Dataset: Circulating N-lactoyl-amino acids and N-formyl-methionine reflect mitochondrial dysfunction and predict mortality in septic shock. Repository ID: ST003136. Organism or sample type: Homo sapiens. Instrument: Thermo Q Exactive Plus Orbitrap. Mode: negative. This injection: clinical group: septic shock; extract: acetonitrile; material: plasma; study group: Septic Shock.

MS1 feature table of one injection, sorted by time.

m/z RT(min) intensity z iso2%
780.000 6.16 8.5e5 2 -
961.047 6.16 8.3e5 - -
223.029 6.16 7.9e5 - -
696.989 6.16 7.9e5 - -
70.340 6.16 7.6e5 - -
791.981 6.16 7.3e5 - -
832.983 6.16 6.3e5 2 -
778.992 6.16 6.1e5 - -
533.992 6.16 6.1e5 - -
739.501 6.16 5.1e5 - -
873.984 6.16 5.1e5 2 -
688.973 6.16 5.0e5 - -
606.971 6.16 3.7e5 - -
575.495 6.16 3.4e5 - -
756.039 6.16 3.3e5 - -
553.988 6.16 3.1e5 - -
821.504 6.16 3.1e5 - -
73.002 6.16 2.9e5 - -
802.954 6.16 2.2e5 - -
565.969 6.16 2.2e5 - -
280.979 6.16 2.2e5 - -
223.058 6.16 2.0e5 - -
926.967 6.18 9.4e5 1 -
455.014 6.18 7.6e5 - -
680.958 6.18 6.6e5 - -
860.995 6.18 4.6e5 - -
616.496 6.18 4.6e5 2 -
751.482 6.18 4.2e5 - -
97.027 6.18 3.9e5 - -
79.451 6.18 3.9e5 - -
721.958 6.18 3.9e5 - -
914.985 6.18 3.2e5 - -
222.910 6.18 3.2e5 - -
81.991 6.18 3.0e5 - -
799.046 6.18 2.8e5 - -
967.966 6.18 2.7e5 - -
673.028 6.18 2.7e5 - -
897.507 6.18 2.6e5 - -
815.944 6.18 2.4e5 - -
676.993 6.18 2.4e5 - -
944.005 6.18 2.0e5 - -
386.772 6.18 2.0e5 - -
278.986 6.18 1.8e5 - -
961.548 6.18 1.7e5 - -
614.986 6.20 1.0e6 - -
627.976 6.20 1.0e6 - -
141.028 6.20 8.5e5 - -
803.961 6.20 6.1e5 - -
862.001 6.20 5.7e5 - -
657.498 6.20 5.4e5 - -
635.991 6.20 4.9e5 - -
534.016 6.20 4.5e5 - -
100.010 6.20 4.0e5 - -
891.024 6.20 2.8e5 - -
645.016 6.20 2.1e5 - -
595.492 6.20 2.0e5 - -
804.463 6.20 1.9e5 - -
222.982 6.20 1.9e5 - -
82.114 6.20 1.5e5 - -
127.997 6.22 7.7e5 - -
143.023 6.22 7.4e5 - -
493.994 6.22 7.1e5 1 -
305.047 6.22 6.6e5 - -
727.019 6.22 5.0e5 - -
223.035 6.22 4.9e5 - -
792.483 6.22 3.6e5 - -
885.964 6.22 3.5e5 - -
472.037 6.22 3.3e5 - -
118.969 6.22 2.6e5 - -
304.963 6.22 2.3e5 - -
331.000 6.22 1.6e5 - -
598.955 6.24 3.9e5 - -
272.012 6.24 2.4e5 - -
108.007 6.24 1.9e5 - -
183.064 6.24 1.7e5 - -
368.976 6.26 7.8e5 - -
450.980 6.26 7.5e5 - -
83.025 6.26 7.2e5 - -
221.067 6.26 1.8e5 - -
193.035 6.28 8.7e5 - -
286.974 6.28 7.2e5 - -
104.036 6.28 5.0e5 - -
164.978 6.28 3.5e5 - -
434.948 6.28 2.7e5 - -
352.945 6.28 2.4e5 - -
270.942 6.28 2.0e5 - -
262.955 6.28 1.4e5 - -
76.032 6.28 1.3e5 - -
370.981 6.28 8.9e4 - -
196.983 6.28 8.1e4 - -
87.009 6.30 9.8e5 - -
131.046 6.30 8.5e5 - -
165.040 6.30 7.8e5 - -
261.059 6.30 7.7e5 - -
348.141 6.30 7.0e5 - -
125.024 6.30 4.4e5 - -
347.003 6.30 3.6e5 - -
343.062 6.30 2.8e5 - -
174.088 6.30 2.5e5 - -
131.083 6.30 2.4e5 - -
334.126 6.30 1.7e5 - -
321.080 6.30 1.6e5 - -
128.035 6.30 1.5e5 - -
93.010 6.30 1.5e5 - -
201.038 6.30 1.5e5 - -
327.069 6.30 1.4e5 - -
113.036 6.30 1.4e5 - -
112.986 6.30 1.4e5 - -
93.046 6.30 1.2e5 - -
111.020 6.30 1.1e5 - -
115.040 6.30 9.9e4 - -
102.056 6.30 5.0e4 - -
581.044 6.32 6.7e5 1 -
131.035 6.32 2.5e5 - -
111.009 6.32 1.8e5 - -
621.037 6.32 1.7e5 - -
155.059 6.32 1.4e5 - -
663.047 6.32 1.3e5 - -
127.051 6.32 1.2e5 - -
325.125 6.32 1.2e5 - -
121.044 6.32 1.1e5 - -
149.045 6.32 9.7e4 - -
197.093 6.32 9.6e4 - -
223.082 6.32 9.6e4 - -
110.072 6.32 9.2e4 - -
325.077 6.32 9.0e4 - -
146.025 6.32 8.8e4 - -
97.030 6.32 8.8e4 - -
687.008 6.32 8.5e4 - -
562.995 6.32 7.4e4 - -
671.077 6.34 7.1e5 - -
146.046 6.34 5.5e5 - -
693.059 6.34 5.3e5 - -
132.030 6.34 4.4e5 - -
351.009 6.34 3.4e5 - -
395.056 6.34 3.1e5 - -
147.030 6.34 3.1e5 - -
166.984 6.34 3.1e5 - -
166.015 6.34 3.0e5 - -
140.963 6.34 2.7e5 - -
261.073 6.34 2.6e5 - -
135.027 6.34 2.4e5 - -
122.025 6.34 2.4e5 - -
117.016 6.34 2.3e5 - -
157.523 6.34 2.2e5 - -
115.004 6.34 2.2e5 - -
431.023 6.34 2.1e5 - -
201.025 6.34 2.1e5 - -
190.036 6.34 2.0e5 - -
240.001 6.34 1.9e5 - -
112.040 6.34 1.8e5 - -
457.031 6.34 1.8e5 - -
78.265 6.34 1.8e5 - -
733.051 6.34 1.8e5 - -
160.061 6.34 1.7e5 - -
539.033 6.34 1.6e5 - -
143.035 6.34 1.4e5 - -
158.939 6.34 1.4e5 - -
175.072 6.34 1.3e5 - -
293.176 6.34 1.3e5 - -
253.032 6.34 1.2e5 - -
605.005 6.34 1.2e5 1 -
283.029 6.34 1.0e5 - -
90.019 6.34 1.0e5 - -
391.001 6.34 1.0e5 - -
360.026 6.34 9.8e4 - -
189.088 6.34 9.7e4 - -
203.104 6.34 9.4e4 - -
247.094 6.34 8.9e4 - -
227.005 6.34 8.7e4 - -
357.029 6.34 8.5e4 - -
355.088 6.34 7.5e4 - -
238.093 6.34 7.1e4 - -
120.038 6.34 6.6e4 - -
199.007 6.34 5.9e4 - -
129.092 6.34 5.6e4 - -
126.020 6.34 5.5e4 - -
286.104 6.34 5.4e4 - -
496.179 6.34 5.0e4 - -
140.994 6.35 1.2e5 - -
86.025 6.35 1.1e5 - -
145.014 6.35 5.5e4 - -
295.042 6.35 5.0e4 - -
99.009 6.37 9.7e4 - -
103.004 6.37 7.2e4 - -
445.093 6.37 6.3e4 - -
710.970 6.37 4.6e4 - -
120.057 6.37 4.3e4 - -
281.249 6.37 4.1e4 - -
100.986 6.39 8.1e5 - -
91.030 6.39 2.4e5 - -
270.943 6.39 2.2e5 - -
396.115 6.39 1.4e5 - -
188.939 6.39 1.1e5 - -
310.935 6.39 9.7e4 - -
90.010 6.39 8.8e4 - -
228.932 6.39 5.4e4 - -
327.058 6.39 5.1e4 - -
458.910 6.39 4.7e4 - -
242.985 6.39 4.5e4 - -
